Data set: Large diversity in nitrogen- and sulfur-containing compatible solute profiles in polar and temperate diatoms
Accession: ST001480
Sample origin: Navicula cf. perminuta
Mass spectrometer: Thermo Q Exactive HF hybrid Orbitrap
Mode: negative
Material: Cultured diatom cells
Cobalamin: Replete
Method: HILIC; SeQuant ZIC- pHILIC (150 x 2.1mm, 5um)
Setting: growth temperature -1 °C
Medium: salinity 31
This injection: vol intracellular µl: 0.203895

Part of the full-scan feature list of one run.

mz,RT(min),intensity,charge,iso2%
60.957,12.09,3.2e5,-,-
207.051,12.09,2.0e5,-,-
82.029,12.11,6.4e5,-,-
82.040,12.11,5.5e5,-,-
73.028,12.11,3.6e5,-,-
61.004,12.11,3.6e5,-,-
99.008,12.11,2.0e5,-,-
120.037,12.11,1.6e5,-,-
64.000,12.11,1.4e5,-,-
122.975,12.11,1.1e5,-,-
337.002,12.12,3.0e5,-,-
168.996,12.12,2.2e5,-,-
77.053,12.14,6.1e5,-,-
195.030,12.14,2.9e5,-,-
380.966,12.14,2.4e5,-,-
151.039,12.14,1.6e5,-,-
191.056,12.14,1.1e5,-,-
375.025,12.15,1.5e5,-,-
138.030,12.15,1.3e5,-,-
527.989,12.15,1.2e5,-,-
170.009,12.17,1.9e5,-,-
115.039,12.17,1.2e5,-,-
149.008,12.17,9.6e4,-,-
205.160,12.19,5.8e5,-,-
189.979,12.19,5.0e5,-,-
107.043,12.19,4.3e5,-,-
107.024,12.19,3.5e5,-,-
276.989,12.19,3.0e5,-,-
177.078,12.19,2.6e5,-,-
97.040,12.19,2.5e5,-,-
200.986,12.19,2.0e5,-,-
108.019,12.19,1.6e5,-,-
137.035,12.19,1.5e5,-,-
311.169,12.19,1.2e5,-,-
140.010,12.20,2.1e5,-,-
185.003,12.22,5.2e5,-,-
103.998,12.22,2.0e5,-,-
187.062,12.22,1.2e5,-,-
163.024,12.22,1.1e5,-,-
274.105,12.23,3.0e5,-,-
